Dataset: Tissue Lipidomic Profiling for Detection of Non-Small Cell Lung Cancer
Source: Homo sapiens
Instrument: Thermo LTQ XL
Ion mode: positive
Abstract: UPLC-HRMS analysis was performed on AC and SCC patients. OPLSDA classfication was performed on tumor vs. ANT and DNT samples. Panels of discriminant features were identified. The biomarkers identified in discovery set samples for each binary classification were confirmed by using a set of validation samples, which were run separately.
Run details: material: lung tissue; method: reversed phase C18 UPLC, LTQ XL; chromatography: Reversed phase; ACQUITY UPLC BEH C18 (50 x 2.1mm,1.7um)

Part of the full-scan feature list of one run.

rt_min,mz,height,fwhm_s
3.00,221.062,5.3e3,49
3.02,204.125,1.1e4,50
3.02,194.062,5.2e3,55
3.04,174.162,5.7e4,27
3.04,172.135,2.4e4,151
3.04,256.178,7.3e3,55
3.04,104.071,6.4e3,66
3.04,816.644,4.6e3,11
3.06,251.146,1.1e4,54
3.06,238.097,1.0e4,55
3.06,146.082,8.9e3,42
3.06,178.038,4.4e3,35
3.09,398.348,3.8e4,7
3.09,494.362,6.8e3,11
3.11,123.056,3.5e4,16
3.11,103.852,2.2e4,9
3.11,103.963,1.2e4,9
3.11,939.600,4.2e3,11
3.13,772.618,4.4e3,9
3.15,242.177,1.4e4,59
3.15,151.098,1.2e4,53
3.18,167.014,2.1e4,70
3.18,128.071,4.1e3,59
3.20,510.455,5.2e4,11
3.20,384.938,8.7e3,47
3.20,705.216,4.2e3,9
3.22,590.457,1.2e4,11
3.22,728.591,4.7e3,8
3.24,265.010,1.8e4,51
3.24,123.092,4.8e3,62
3.24,137.047,4.8e3,47
3.27,484.439,3.3e4,9
3.27,141.114,3.2e4,28
3.27,586.472,2.3e4,9
3.27,267.985,1.7e4,50
3.27,223.150,1.3e4,55
3.27,610.433,6.0e3,11
3.27,283.021,4.7e3,50
3.29,642.440,1.5e4,8
3.29,528.501,1.3e4,9
3.31,312.329,2.5e4,8
3.31,150.113,6.4e3,32
3.33,410.320,6.6e3,9
3.33,187.128,5.9e3,21
3.33,684.564,4.1e3,9
3.36,123.056,3.6e4,75
3.36,168.124,1.7e4,54
3.36,218.062,4.9e3,53
3.40,130.087,7.4e3,67
3.42,536.471,6.1e4,8
3.42,104.107,3.3e4,17
3.45,227.166,2.3e4,195
3.45,209.155,1.1e4,176
3.47,228.198,1.2e4,51
3.47,100.112,9.6e3,187
3.49,475.360,1.4e4,10
3.49,328.287,8.6e3,16
3.49,489.224,6.1e3,12
3.49,619.616,5.3e3,12
3.49,647.648,5.2e3,9
3.51,406.331,5.1e3,21
3.51,415.302,4.1e3,13
3.57,338.334,6.5e3,18
3.57,675.739,5.7e3,13
3.57,649.695,5.4e3,16
3.57,1268.186,4.3e3,12
3.62,360.327,3.5e4,12
3.62,329.356,1.8e4,14
3.62,678.705,5.6e3,10
3.62,676.724,4.4e3,14
3.62,339.355,4.2e3,22
3.62,697.660,4.1e3,13
3.66,560.507,1.2e4,11
3.66,338.355,9.9e3,16
3.66,675.655,7.3e3,17
3.66,514.371,5.7e3,18
3.75,774.569,1.3e4,11
3.80,772.553,8.5e3,14
3.80,580.436,7.9e3,11
3.80,204.125,6.1e3,60
3.80,800.584,5.4e3,14
3.80,606.452,5.0e3,14
3.84,267.985,1.6e4,65
3.84,798.569,1.4e4,16
3.84,568.430,5.9e3,24
3.89,112.087,9.6e3,52
3.93,162.114,6.4e3,65
3.93,172.154,4.2e3,71
3.98,151.098,1.1e4,68
3.98,110.060,6.0e3,112
3.98,632.468,5.5e3,14
3.98,194.062,5.5e3,49
4.02,670.473,4.4e4,11
4.02,493.352,9.9e3,11
4.02,884.548,7.3e3,19
4.02,498.454,4.7e3,14
4.07,468.480,1.0e4,11
4.07,184.171,9.4e3,76
4.07,420.407,6.6e3,11
4.07,150.113,5.1e3,65
4.12,141.114,3.1e4,117
4.12,223.150,1.1e4,73
4.16,174.129,3.5e4,224
4.16,225.151,1.5e4,188
4.16,238.097,9.0e3,95
4.16,547.522,5.6e3,11
4.21,647.515,1.2e4,11
4.21,125.108,1.2e4,114
4.21,498.489,6.2e3,14
4.25,570.446,1.4e4,11
4.25,600.559,6.3e3,14
4.30,174.162,5.6e4,49
4.30,280.165,1.8e4,71
4.30,212.151,1.3e4,71
4.30,552.199,9.1e3,11
4.30,384.938,8.3e3,68
4.30,860.548,6.5e3,16
4.30,187.128,6.0e3,123
4.30,358.370,5.0e3,71
4.34,673.534,5.6e4,14
4.34,218.141,9.5e3,73
4.43,592.474,3.2e4,11
4.43,244.193,1.7e4,73
4.43,368.391,1.4e4,11
4.48,566.457,1.3e4,11
4.48,221.062,5.7e3,73
4.52,132.103,6.0e4,35
4.52,168.124,1.6e4,120
4.57,698.502,8.3e3,11
4.57,1167.707,5.2e3,11
4.61,776.240,5.3e4,11
4.61,618.488,5.9e3,14
4.61,830.455,5.2e3,11
4.66,614.502,7.1e3,8
4.70,118.087,6.3e4,35
4.70,123.056,3.0e4,90
4.70,774.568,8.6e3,14
4.70,1226.817,8.2e3,14
4.70,676.494,6.2e3,14
4.70,776.584,5.4e3,11
4.75,886.562,5.4e3,11
4.75,762.530,4.4e3,11
4.75,640.517,4.1e3,8
4.79,512.487,2.5e4,8
4.79,752.526,1.2e4,16
4.79,838.562,4.0e3,11
4.79,774.582,4.0e3,19
4.84,512.543,1.0e4,11
4.84,512.563,8.7e3,11
4.84,512.449,7.7e3,14
4.84,661.530,6.7e3,14
4.84,512.584,5.4e3,11
4.84,512.594,5.2e3,11
4.84,512.573,4.2e3,11
4.84,512.442,4.2e3,11
4.84,753.543,4.0e3,19
4.88,513.524,1.2e4,14
4.88,513.547,5.8e3,11
4.88,828.572,5.0e3,16
4.88,513.480,4.5e3,11
4.88,128.128,4.2e3,14
4.93,703.724,5.7e3,11
4.93,828.556,5.3e3,19
4.98,340.360,2.3e4,8
4.98,703.710,8.1e3,11
4.98,802.599,6.0e3,11
4.98,800.598,4.6e3,14
5.02,677.697,2.5e4,11
5.02,366.375,1.0e4,16
5.02,924.565,8.4e3,14
5.02,894.604,7.5e3,14
5.02,878.572,5.5e3,11
5.02,894.622,5.3e3,11
5.02,800.582,5.0e3,14
5.07,634.483,7.1e3,11
5.07,687.547,6.0e3,11
5.07,729.541,4.6e3,11
5.11,608.470,6.0e4,11
5.11,116.144,2.9e4,150
5.11,103.112,2.1e4,217
5.11,124.040,1.1e4,125
5.11,826.599,7.1e3,14
5.11,580.472,7.0e3,14
5.16,702.513,3.3e4,16
5.16,205.088,1.0e4,125
5.16,691.542,8.4e3,11
5.16,756.560,4.9e3,22
5.20,118.087,5.8e4,19
5.20,858.486,9.1e3,11
5.20,858.502,6.0e3,14
5.25,521.385,4.6e4,11
5.25,544.460,1.3e4,11
5.25,1187.734,1.2e4,11
5.29,900.570,5.1e4,11
5.29,814.567,3.1e4,11
5.29,698.504,1.8e4,11
5.29,901.568,1.4e4,14
5.29,526.486,1.3e4,14
5.29,122.126,7.0e3,115
5.29,815.581,5.1e3,14
